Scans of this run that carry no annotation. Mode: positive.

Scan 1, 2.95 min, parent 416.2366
add_peak(99.046, 0.055)
add_peak(102.094, 0.065)
add_peak(115.041, 0.070)
add_peak(123.120, 0.192)
add_peak(145.053, 0.052)
add_peak(159.069, 0.327)
add_peak(176.095, 0.051)
add_peak(202.111, 0.209)
add_peak(216.127, 1.000)
add_peak(217.131, 0.080)
add_peak(242.144, 0.054)
add_peak(416.237, 0.148)

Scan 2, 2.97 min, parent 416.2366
add_peak(84.083, 0.045)
add_peak(89.062, 0.044)
add_peak(102.094, 0.055)
add_peak(115.041, 0.070)
add_peak(123.119, 0.231)
add_peak(136.078, 0.098)
add_peak(145.053, 0.306)
add_peak(159.068, 0.145)
add_peak(202.111, 1.000)
add_peak(203.115, 0.107)
add_peak(216.127, 0.450)
add_peak(217.130, 0.046)
add_peak(228.127, 0.068)
add_peak(416.237, 0.170)

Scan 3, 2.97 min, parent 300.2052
add_peak(81.072, 0.173)
add_peak(84.083, 0.158)
add_peak(99.046, 0.184)
add_peak(102.094, 0.980)
add_peak(115.041, 0.159)
add_peak(123.119, 0.583)
add_peak(128.110, 0.130)
add_peak(145.053, 0.500)
add_peak(159.069, 0.294)
add_peak(193.143, 0.141)
add_peak(202.112, 1.000)
add_peak(203.115, 0.116)
add_peak(216.128, 0.451)
add_peak(228.129, 0.089)

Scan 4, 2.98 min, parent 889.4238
add_peak(247.112, 0.203)
add_peak(265.123, 0.223)
add_peak(296.130, 0.333)
add_peak(378.211, 0.165)
add_peak(462.245, 0.157)
add_peak(474.247, 0.147)
add_peak(565.308, 0.156)
add_peak(643.322, 0.662)
add_peak(644.323, 0.222)
add_peak(655.321, 0.538)
add_peak(656.328, 0.215)
add_peak(673.334, 1.000)
add_peak(674.337, 0.332)
add_peak(871.413, 0.186)

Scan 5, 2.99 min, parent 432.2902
add_peak(70.068, 0.109)
add_peak(86.099, 0.086)
add_peak(89.062, 0.062)
add_peak(133.089, 0.072)
add_peak(157.137, 0.188)
add_peak(247.116, 1.000)
add_peak(248.120, 0.133)
add_peak(249.115, 0.051)

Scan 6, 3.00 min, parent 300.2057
add_peak(81.072, 0.251)
add_peak(84.083, 0.188)
add_peak(99.048, 0.152)
add_peak(102.094, 1.000)
add_peak(123.120, 0.548)
add_peak(128.110, 0.182)
add_peak(145.052, 0.549)
add_peak(159.070, 0.183)
add_peak(202.111, 0.997)
add_peak(203.116, 0.145)
add_peak(213.049, 0.166)
add_peak(216.129, 0.226)
add_peak(231.059, 0.470)
add_peak(249.068, 0.481)

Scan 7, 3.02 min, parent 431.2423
add_peak(70.068, 0.218)
add_peak(86.099, 0.133)
add_peak(150.062, 0.044)
add_peak(157.137, 0.216)
add_peak(247.117, 1.000)
add_peak(248.120, 0.120)
add_peak(249.114, 0.045)

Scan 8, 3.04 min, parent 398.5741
add_peak(72.084, 0.482)
add_peak(84.084, 0.417)
add_peak(86.099, 1.000)
add_peak(129.105, 0.985)
add_peak(136.079, 0.528)
add_peak(147.116, 0.134)
add_peak(185.169, 0.883)
add_peak(199.075, 0.302)
add_peak(213.164, 0.234)
add_peak(217.086, 0.181)
add_peak(229.124, 0.178)
add_peak(251.107, 0.154)
add_peak(275.214, 0.215)
add_peak(314.106, 0.180)

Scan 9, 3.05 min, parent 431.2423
add_peak(70.068, 0.209)
add_peak(86.099, 0.172)
add_peak(120.082, 0.053)
add_peak(157.136, 0.234)
add_peak(185.131, 0.040)
add_peak(247.116, 1.000)
add_peak(248.120, 0.097)
add_peak(249.115, 0.052)

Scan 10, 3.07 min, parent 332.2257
add_peak(86.099, 0.373)
add_peak(105.036, 0.080)
add_peak(128.110, 0.107)
add_peak(149.063, 0.336)
add_peak(173.132, 1.000)
add_peak(174.136, 0.087)

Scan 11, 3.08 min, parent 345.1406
add_peak(86.099, 0.082)
add_peak(105.036, 0.319)
add_peak(163.079, 0.316)
add_peak(181.055, 0.098)
add_peak(183.085, 0.096)
add_peak(197.099, 0.075)
add_peak(201.129, 0.071)
add_peak(211.080, 1.000)
add_peak(212.084, 0.132)
add_peak(225.096, 0.409)
add_peak(226.098, 0.063)
add_peak(245.101, 0.162)
add_peak(263.113, 0.172)
add_peak(273.096, 0.096)

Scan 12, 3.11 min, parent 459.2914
add_peak(84.085, 0.075)
add_peak(86.100, 0.071)
add_peak(87.048, 0.070)
add_peak(89.062, 0.991)
add_peak(105.037, 0.063)
add_peak(120.084, 0.290)
add_peak(129.105, 0.084)
add_peak(133.089, 1.000)
add_peak(134.092, 0.083)
add_peak(177.115, 0.201)
add_peak(207.117, 0.134)
add_peak(233.082, 0.066)
add_peak(246.139, 0.126)
add_peak(249.116, 0.099)

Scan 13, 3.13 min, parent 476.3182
add_peak(86.099, 0.362)
add_peak(89.062, 0.931)
add_peak(123.121, 0.198)
add_peak(129.106, 0.146)
add_peak(133.089, 1.000)
add_peak(159.098, 0.138)
add_peak(167.075, 0.170)
add_peak(177.116, 0.425)
add_peak(216.133, 0.164)
add_peak(249.119, 0.239)
add_peak(260.118, 0.417)
add_peak(261.124, 0.119)
add_peak(265.148, 0.166)
add_peak(459.289, 0.117)

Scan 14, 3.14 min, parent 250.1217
add_peak(128.065, 0.470)
add_peak(129.072, 0.864)
add_peak(131.088, 0.360)
add_peak(141.073, 0.471)
add_peak(142.081, 0.299)
add_peak(144.060, 0.483)
add_peak(157.068, 0.379)
add_peak(159.085, 1.000)
add_peak(170.076, 0.468)
add_peak(173.063, 0.304)
add_peak(187.079, 0.313)
add_peak(189.058, 0.304)
add_peak(203.075, 0.516)
add_peak(204.083, 0.558)

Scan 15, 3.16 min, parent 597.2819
add_peak(130.069, 0.073)
add_peak(159.096, 1.000)
add_peak(160.098, 0.122)
add_peak(230.120, 0.092)
add_peak(260.145, 0.141)
add_peak(270.130, 0.067)
add_peak(281.142, 0.094)
add_peak(288.140, 0.107)
add_peak(351.143, 0.350)
add_peak(352.146, 0.081)
add_peak(368.170, 0.132)
add_peak(370.196, 0.144)
add_peak(388.207, 0.098)
add_peak(398.193, 0.111)

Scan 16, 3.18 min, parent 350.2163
add_peak(81.073, 0.141)
add_peak(84.084, 0.117)
add_peak(102.094, 0.146)
add_peak(115.043, 0.121)
add_peak(120.084, 0.233)
add_peak(123.120, 0.345)
add_peak(141.106, 0.122)
add_peak(143.098, 1.000)
add_peak(145.052, 0.443)
add_peak(156.107, 0.152)
add_peak(159.070, 0.347)
add_peak(202.112, 0.788)
add_peak(216.128, 0.494)
add_peak(324.225, 0.118)

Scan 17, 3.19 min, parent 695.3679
add_peak(136.079, 0.220)
add_peak(147.116, 0.270)
add_peak(182.121, 0.246)
add_peak(263.182, 0.404)
add_peak(291.178, 0.320)
add_peak(303.178, 0.193)
add_peak(310.184, 0.553)
add_peak(321.188, 0.200)
add_peak(390.249, 0.205)
add_peak(572.317, 1.000)
add_peak(572.818, 0.671)
add_peak(573.318, 0.241)
add_peak(587.323, 0.542)
add_peak(587.823, 0.417)

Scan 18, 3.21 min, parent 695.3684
add_peak(136.080, 0.421)
add_peak(147.116, 0.419)
add_peak(182.122, 0.356)
add_peak(263.182, 0.587)
add_peak(291.177, 0.425)
add_peak(293.193, 0.365)
add_peak(310.184, 0.792)
add_peak(321.189, 0.311)
add_peak(526.266, 0.253)
add_peak(572.317, 1.000)
add_peak(572.817, 0.634)
add_peak(573.322, 0.259)
add_peak(587.323, 0.569)
add_peak(587.825, 0.379)

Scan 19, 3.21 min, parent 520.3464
add_peak(87.047, 0.060)
add_peak(89.063, 0.668)
add_peak(90.066, 0.041)
add_peak(133.089, 1.000)
add_peak(134.093, 0.063)
add_peak(177.117, 0.399)
add_peak(221.145, 0.050)
add_peak(503.320, 0.165)
add_peak(504.323, 0.042)

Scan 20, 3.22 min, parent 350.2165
add_peak(81.073, 0.097)
add_peak(84.084, 0.115)
add_peak(86.100, 0.104)
add_peak(99.047, 0.113)
add_peak(102.095, 0.106)
add_peak(123.120, 0.302)
add_peak(130.067, 0.110)
add_peak(136.080, 0.138)
add_peak(145.053, 0.765)
add_peak(151.043, 0.302)
add_peak(202.112, 1.000)
add_peak(203.114, 0.198)
add_peak(207.071, 0.238)
add_peak(216.128, 0.255)

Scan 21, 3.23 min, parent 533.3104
add_peak(72.084, 0.171)
add_peak(86.099, 0.320)
add_peak(129.106, 0.137)
add_peak(136.079, 0.209)
add_peak(147.117, 0.254)
add_peak(185.170, 1.000)
add_peak(186.173, 0.128)
add_peak(199.077, 0.111)
add_peak(213.165, 0.605)
add_peak(310.184, 0.429)
add_peak(314.106, 0.135)
add_peak(332.118, 0.227)
add_peak(425.214, 0.124)
add_peak(526.265, 0.145)

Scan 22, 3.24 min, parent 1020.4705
add_peak(368.170, 0.181)
add_peak(407.203, 0.186)
add_peak(419.203, 0.135)
add_peak(437.216, 0.333)
add_peak(605.288, 0.191)
add_peak(623.298, 0.194)
add_peak(774.367, 0.288)
add_peak(775.371, 0.136)
add_peak(786.366, 0.365)
add_peak(787.367, 0.162)
add_peak(804.378, 1.000)
add_peak(805.382, 0.467)
add_peak(1002.460, 0.185)
add_peak(1003.464, 0.135)

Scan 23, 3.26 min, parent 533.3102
add_peak(72.084, 0.156)
add_peak(86.100, 0.294)
add_peak(129.105, 0.133)
add_peak(130.090, 0.114)
add_peak(136.079, 0.197)
add_peak(147.117, 0.210)
add_peak(181.054, 0.230)
add_peak(185.170, 1.000)
add_peak(213.165, 0.628)
add_peak(251.111, 0.127)
add_peak(310.184, 0.579)
add_peak(311.187, 0.116)
add_peak(425.214, 0.172)
add_peak(526.263, 0.182)

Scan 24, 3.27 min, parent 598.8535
add_peak(147.081, 0.161)
add_peak(181.052, 0.146)
add_peak(183.153, 0.150)
add_peak(207.120, 0.183)
add_peak(211.145, 0.108)
add_peak(217.129, 0.180)
add_peak(235.140, 0.222)
add_peak(249.118, 0.159)
add_peak(253.150, 0.138)
add_peak(283.157, 0.237)
add_peak(337.114, 1.000)
add_peak(338.116, 0.195)
add_peak(339.186, 0.094)
add_peak(456.281, 0.154)

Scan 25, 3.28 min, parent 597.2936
add_peak(147.079, 0.083)
add_peak(181.054, 0.147)
add_peak(183.154, 0.093)
add_peak(187.075, 0.072)
add_peak(207.119, 0.124)
add_peak(217.129, 0.090)
add_peak(235.135, 0.088)
add_peak(241.089, 0.073)
add_peak(249.119, 0.188)
add_peak(253.150, 0.107)
add_peak(283.159, 0.152)
add_peak(337.114, 1.000)
add_peak(338.117, 0.166)
add_peak(339.185, 0.074)

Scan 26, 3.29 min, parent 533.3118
add_peak(72.084, 0.135)
add_peak(86.099, 0.236)
add_peak(129.106, 0.109)
add_peak(136.080, 0.164)
add_peak(147.117, 0.198)
add_peak(185.170, 1.000)
add_peak(186.173, 0.117)
add_peak(213.166, 0.614)
add_peak(217.088, 0.091)
add_peak(229.125, 0.138)
add_peak(310.185, 0.398)
add_peak(332.119, 0.098)
add_peak(425.217, 0.109)
add_peak(526.267, 0.144)

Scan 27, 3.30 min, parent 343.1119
add_peak(105.037, 0.199)
add_peak(130.126, 0.063)
add_peak(140.051, 0.117)
add_peak(153.060, 0.103)
add_peak(155.075, 0.041)
add_peak(163.080, 0.160)
add_peak(181.054, 1.000)
add_peak(182.057, 0.073)

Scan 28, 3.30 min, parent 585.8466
add_peak(86.099, 0.292)
add_peak(151.044, 0.348)
add_peak(173.133, 0.828)
add_peak(181.054, 0.204)
add_peak(185.170, 0.288)
add_peak(201.130, 0.402)
add_peak(213.167, 0.344)
add_peak(229.125, 0.153)
add_peak(249.118, 0.214)
add_peak(301.167, 0.145)
add_peak(367.655, 0.174)
add_peak(543.341, 0.252)
add_peak(583.308, 1.000)
add_peak(584.317, 0.420)

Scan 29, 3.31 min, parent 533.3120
add_peak(72.084, 0.202)
add_peak(86.100, 0.365)
add_peak(129.106, 0.117)
add_peak(136.080, 0.231)
add_peak(147.117, 0.230)
add_peak(185.170, 1.000)
add_peak(186.173, 0.127)
add_peak(213.166, 0.562)
add_peak(217.088, 0.103)
add_peak(229.125, 0.157)
add_peak(310.185, 0.384)
add_peak(314.107, 0.113)
add_peak(332.119, 0.105)
add_peak(526.267, 0.133)

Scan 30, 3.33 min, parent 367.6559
add_peak(86.100, 0.341)
add_peak(120.084, 0.202)
add_peak(128.111, 0.082)
add_peak(166.089, 0.066)
add_peak(173.133, 1.000)
add_peak(174.137, 0.106)

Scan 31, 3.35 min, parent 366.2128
add_peak(86.099, 0.407)
add_peak(110.075, 0.041)
add_peak(120.084, 0.267)
add_peak(128.111, 0.092)
add_peak(149.063, 0.048)
add_peak(166.091, 0.117)
add_peak(173.134, 1.000)
add_peak(174.137, 0.065)

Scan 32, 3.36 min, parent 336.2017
add_peak(86.100, 0.643)
add_peak(120.084, 0.662)
add_peak(121.087, 0.055)
add_peak(143.122, 1.000)
add_peak(144.125, 0.077)
add_peak(166.091, 0.209)

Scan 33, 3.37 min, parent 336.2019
add_peak(86.100, 0.757)
add_peak(87.103, 0.040)
add_peak(120.084, 0.696)
add_peak(121.087, 0.057)
add_peak(143.122, 1.000)
add_peak(144.126, 0.072)
add_peak(166.091, 0.215)
add_peak(171.117, 0.050)

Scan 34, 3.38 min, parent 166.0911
add_peak(77.041, 0.140)
add_peak(79.057, 0.109)
add_peak(95.052, 0.321)
add_peak(100.994, 0.059)
add_peak(105.038, 1.000)
add_peak(106.043, 0.057)
add_peak(119.005, 0.053)
add_peak(120.085, 0.060)
add_peak(123.048, 0.062)
add_peak(137.016, 0.056)

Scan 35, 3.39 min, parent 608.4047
add_peak(87.047, 0.059)
add_peak(89.063, 0.565)
add_peak(133.090, 1.000)
add_peak(134.094, 0.088)
add_peak(177.118, 0.445)
add_peak(178.120, 0.047)
add_peak(221.146, 0.094)
add_peak(265.171, 0.046)
add_peak(267.164, 0.347)
add_peak(268.170, 0.045)
add_peak(365.148, 0.048)
add_peak(591.378, 0.185)
add_peak(592.382, 0.066)
add_peak(608.404, 0.070)

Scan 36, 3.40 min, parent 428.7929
add_peak(86.100, 0.945)
add_peak(102.059, 0.136)
add_peak(129.106, 0.221)
add_peak(147.116, 0.138)
add_peak(199.186, 0.330)
add_peak(215.146, 1.000)
add_peak(216.130, 0.191)
add_peak(227.182, 0.301)
add_peak(242.157, 0.133)
add_peak(243.141, 0.653)
add_peak(257.168, 0.324)
add_peak(258.154, 0.479)
add_peak(275.180, 0.175)
add_peak(388.269, 0.154)

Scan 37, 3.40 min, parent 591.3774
add_peak(86.100, 0.070)
add_peak(87.047, 0.064)
add_peak(89.063, 0.696)
add_peak(131.076, 0.061)
add_peak(133.090, 1.000)
add_peak(134.092, 0.091)
add_peak(177.118, 0.333)
add_peak(181.055, 0.060)
add_peak(267.166, 0.189)
add_peak(275.096, 0.155)
add_peak(301.141, 0.072)
add_peak(346.127, 0.078)
add_peak(351.191, 0.062)
add_peak(365.148, 0.057)

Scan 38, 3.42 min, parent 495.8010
add_peak(86.100, 0.757)
add_peak(120.084, 1.000)
add_peak(147.118, 0.354)
add_peak(173.134, 0.272)
add_peak(181.103, 0.367)
add_peak(199.114, 0.236)
add_peak(201.129, 0.186)
add_peak(207.118, 0.483)
add_peak(217.104, 0.214)
add_peak(252.142, 0.360)
add_peak(267.165, 0.791)
add_peak(268.168, 0.181)
add_peak(270.154, 0.378)
add_peak(331.243, 0.204)

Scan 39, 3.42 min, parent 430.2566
add_peak(99.047, 0.042)
add_peak(102.095, 0.064)
add_peak(115.043, 0.129)
add_peak(123.121, 0.160)
add_peak(159.071, 0.288)
add_peak(216.130, 1.000)
add_peak(217.133, 0.126)
add_peak(242.145, 0.056)
add_peak(430.257, 0.100)

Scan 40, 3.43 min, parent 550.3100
add_peak(120.085, 0.060)
add_peak(166.091, 0.052)
add_peak(267.164, 0.115)
add_peak(285.139, 1.000)
add_peak(286.142, 0.226)
add_peak(287.120, 0.064)

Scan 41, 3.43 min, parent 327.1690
add_peak(131.054, 0.214)
add_peak(133.071, 0.127)
add_peak(137.064, 1.000)
add_peak(163.079, 0.205)
add_peak(185.054, 0.278)
add_peak(203.065, 0.224)
add_peak(205.080, 0.146)
add_peak(215.068, 0.139)
add_peak(229.081, 0.240)
add_peak(247.093, 0.379)
add_peak(283.130, 0.217)
add_peak(301.141, 0.308)
add_peak(325.177, 0.149)
add_peak(325.210, 0.562)

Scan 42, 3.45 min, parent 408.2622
add_peak(86.100, 0.128)
add_peak(136.080, 1.000)
add_peak(137.083, 0.095)
add_peak(249.167, 0.140)

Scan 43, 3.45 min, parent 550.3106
add_peak(91.042, 0.186)
add_peak(120.085, 0.402)
add_peak(129.106, 0.192)
add_peak(141.107, 0.192)
add_peak(166.091, 0.681)
add_peak(169.103, 0.640)
add_peak(265.163, 0.213)
add_peak(268.173, 0.523)
add_peak(285.140, 1.000)
add_peak(291.132, 0.324)
add_peak(337.115, 0.234)
add_peak(338.183, 0.223)
add_peak(433.259, 0.575)
add_peak(451.268, 0.250)

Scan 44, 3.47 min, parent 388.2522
add_peak(70.068, 0.085)
add_peak(72.084, 0.143)
add_peak(84.084, 0.164)
add_peak(120.084, 1.000)
add_peak(129.107, 0.649)
add_peak(141.107, 0.234)
add_peak(166.091, 0.312)
add_peak(169.102, 0.337)
add_peak(211.151, 0.086)
add_peak(230.157, 0.304)
add_peak(268.174, 0.087)
add_peak(270.190, 0.138)
add_peak(325.197, 0.135)
add_peak(343.245, 0.199)

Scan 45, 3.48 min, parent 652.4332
add_peak(87.048, 0.075)
add_peak(89.063, 0.475)
add_peak(131.074, 0.062)
add_peak(133.090, 1.000)
add_peak(134.093, 0.080)
add_peak(175.101, 0.056)
add_peak(177.117, 0.394)
add_peak(221.145, 0.090)
add_peak(307.162, 0.113)
add_peak(337.115, 0.425)
add_peak(338.120, 0.090)
add_peak(635.406, 0.220)
add_peak(636.408, 0.067)
add_peak(652.432, 0.109)

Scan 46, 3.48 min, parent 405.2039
add_peak(120.083, 0.044)
add_peak(131.054, 0.058)
add_peak(133.072, 0.045)
add_peak(136.080, 0.181)
add_peak(147.048, 0.063)
add_peak(161.064, 0.055)
add_peak(163.082, 0.099)
add_peak(167.075, 1.000)
add_peak(168.079, 0.071)
add_peak(181.091, 0.068)
add_peak(193.093, 0.150)
add_peak(219.108, 0.064)
add_peak(249.168, 0.049)
add_peak(291.111, 0.057)

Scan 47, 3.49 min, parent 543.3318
add_peak(86.100, 1.000)
add_peak(129.106, 0.412)
add_peak(147.117, 0.280)
add_peak(157.140, 0.691)
add_peak(201.113, 0.607)
add_peak(201.126, 0.521)
add_peak(229.125, 0.763)
add_peak(257.167, 0.288)
add_peak(258.152, 0.437)
add_peak(275.180, 0.279)
add_peak(286.144, 0.463)
add_peak(337.115, 0.312)
add_peak(451.262, 0.421)
add_peak(514.251, 0.309)

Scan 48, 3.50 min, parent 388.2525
add_peak(72.084, 0.088)
add_peak(84.084, 0.181)
add_peak(86.101, 0.108)
add_peak(120.085, 1.000)
add_peak(121.089, 0.102)
add_peak(129.107, 0.500)
add_peak(141.106, 0.256)
add_peak(166.092, 0.296)
add_peak(169.101, 0.391)
add_peak(230.157, 0.226)
add_peak(270.190, 0.160)
add_peak(325.197, 0.111)
add_peak(325.231, 0.101)
add_peak(343.246, 0.150)

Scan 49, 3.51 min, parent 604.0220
add_peak(86.099, 0.277)
add_peak(129.106, 1.000)
add_peak(147.117, 0.299)
add_peak(181.055, 0.326)
add_peak(201.131, 0.513)
add_peak(229.126, 0.379)
add_peak(259.100, 0.236)
add_peak(260.204, 0.215)
add_peak(291.129, 0.387)
add_peak(307.162, 0.327)
add_peak(365.148, 0.241)
add_peak(399.165, 0.262)
add_peak(415.182, 0.434)
add_peak(441.164, 0.229)

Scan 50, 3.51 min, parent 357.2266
add_peak(81.073, 0.211)
add_peak(86.100, 0.154)
add_peak(99.047, 0.171)
add_peak(102.095, 0.173)
add_peak(105.037, 0.286)
add_peak(115.044, 0.246)
add_peak(123.121, 0.437)
add_peak(143.099, 0.832)
add_peak(145.054, 0.336)
add_peak(159.070, 0.518)
add_peak(163.080, 0.380)
add_peak(202.114, 1.000)
add_peak(216.130, 0.874)
add_peak(217.134, 0.177)

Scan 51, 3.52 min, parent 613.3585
add_peak(72.085, 0.308)
add_peak(86.099, 0.275)
add_peak(129.107, 1.000)
add_peak(201.130, 0.723)
add_peak(229.126, 0.390)
add_peak(233.082, 0.250)
add_peak(259.102, 0.238)
add_peak(263.090, 0.329)
add_peak(270.075, 0.279)
add_peak(358.172, 0.259)
add_peak(422.161, 0.408)
add_peak(423.170, 0.323)
add_peak(429.159, 0.361)
add_peak(613.365, 0.285)

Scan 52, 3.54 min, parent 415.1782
add_peak(189.048, 0.049)
add_peak(209.055, 0.059)
add_peak(227.066, 0.271)
add_peak(245.078, 0.916)
add_peak(246.080, 0.085)
add_peak(263.089, 1.000)
add_peak(264.093, 0.095)
add_peak(281.100, 0.060)
add_peak(415.180, 0.071)

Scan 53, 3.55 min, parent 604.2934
add_peak(227.067, 0.059)
add_peak(245.077, 0.259)
add_peak(263.089, 0.684)
add_peak(264.093, 0.069)
add_peak(281.100, 0.054)
add_peak(415.178, 1.000)
add_peak(416.182, 0.198)
add_peak(433.189, 0.056)

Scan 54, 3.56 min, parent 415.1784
add_peak(86.099, 0.108)
add_peak(132.105, 0.078)
add_peak(141.107, 0.400)
add_peak(169.103, 0.113)
add_peak(175.125, 0.074)
add_peak(188.076, 0.094)
add_peak(205.093, 0.101)
add_peak(211.114, 1.000)
add_peak(212.120, 0.109)
add_peak(221.136, 0.151)
add_peak(227.068, 0.178)
add_peak(245.078, 0.618)
add_peak(263.089, 0.854)
add_peak(264.090, 0.090)

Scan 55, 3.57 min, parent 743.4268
add_peak(86.101, 0.190)
add_peak(173.134, 0.120)
add_peak(193.166, 0.118)
add_peak(201.132, 0.165)
add_peak(203.072, 0.157)
add_peak(211.176, 1.000)
add_peak(316.161, 0.212)
add_peak(385.185, 0.307)
add_peak(385.267, 0.178)
add_peak(403.196, 0.203)
add_peak(429.168, 0.156)
add_peak(456.310, 0.112)
add_peak(498.270, 0.124)
add_peak(671.408, 0.119)

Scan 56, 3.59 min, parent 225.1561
add_peak(91.058, 0.131)
add_peak(98.979, 0.321)
add_peak(99.049, 0.167)
add_peak(105.039, 0.128)
add_peak(107.089, 0.156)
add_peak(109.070, 0.159)
add_peak(116.990, 0.130)
add_peak(123.085, 0.349)
add_peak(135.085, 0.233)
add_peak(137.100, 0.175)
add_peak(149.100, 0.309)
add_peak(151.115, 0.172)
add_peak(177.012, 0.153)
add_peak(207.145, 1.000)

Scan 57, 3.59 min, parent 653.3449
add_peak(84.048, 0.218)
add_peak(86.101, 0.199)
add_peak(120.085, 0.406)
add_peak(130.054, 0.649)
add_peak(147.082, 1.000)
add_peak(201.131, 0.183)
add_peak(241.090, 0.550)
add_peak(258.118, 0.689)
add_peak(262.128, 0.183)
add_peak(276.128, 0.223)
add_peak(309.168, 0.230)
add_peak(327.178, 0.333)
add_peak(337.116, 0.401)
add_peak(462.251, 0.203)

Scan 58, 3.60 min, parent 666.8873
add_peak(86.100, 0.385)
add_peak(120.085, 1.000)
add_peak(173.135, 0.388)
add_peak(201.130, 0.390)
add_peak(207.122, 0.285)
add_peak(217.102, 0.197)
add_peak(234.132, 0.157)
add_peak(235.112, 0.183)
add_peak(262.127, 0.215)
add_peak(330.192, 0.309)
add_peak(337.118, 0.383)
add_peak(351.189, 0.146)
add_peak(484.253, 0.301)
add_peak(503.298, 0.173)

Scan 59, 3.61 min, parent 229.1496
add_peak(67.057, 0.077)
add_peak(79.061, 0.071)
add_peak(81.072, 0.078)
add_peak(91.058, 0.072)
add_peak(93.074, 0.140)
add_peak(95.052, 0.067)
add_peak(95.089, 0.082)
add_peak(105.036, 0.160)
add_peak(106.041, 0.057)
add_peak(109.106, 0.319)
add_peak(123.085, 0.067)
add_peak(149.067, 0.269)
add_peak(152.039, 0.080)
add_peak(229.150, 1.000)

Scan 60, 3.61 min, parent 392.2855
add_peak(70.069, 0.363)
add_peak(84.084, 0.205)
add_peak(86.100, 0.803)
add_peak(129.107, 0.301)
add_peak(130.091, 0.329)
add_peak(147.118, 0.565)
add_peak(173.135, 0.509)
add_peak(183.156, 1.000)
add_peak(201.131, 0.370)
add_peak(211.152, 0.692)
add_peak(260.207, 0.450)
add_peak(280.176, 0.548)
add_peak(296.209, 0.135)
add_peak(298.187, 0.659)

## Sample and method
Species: Homo sapiens
MS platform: maXis
Preparation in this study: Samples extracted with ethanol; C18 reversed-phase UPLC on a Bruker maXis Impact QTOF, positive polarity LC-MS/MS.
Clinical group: healthy late preterm infant
Material: oral cavity swab
Method: C18 RP-UPLC maXis Impact positive mode
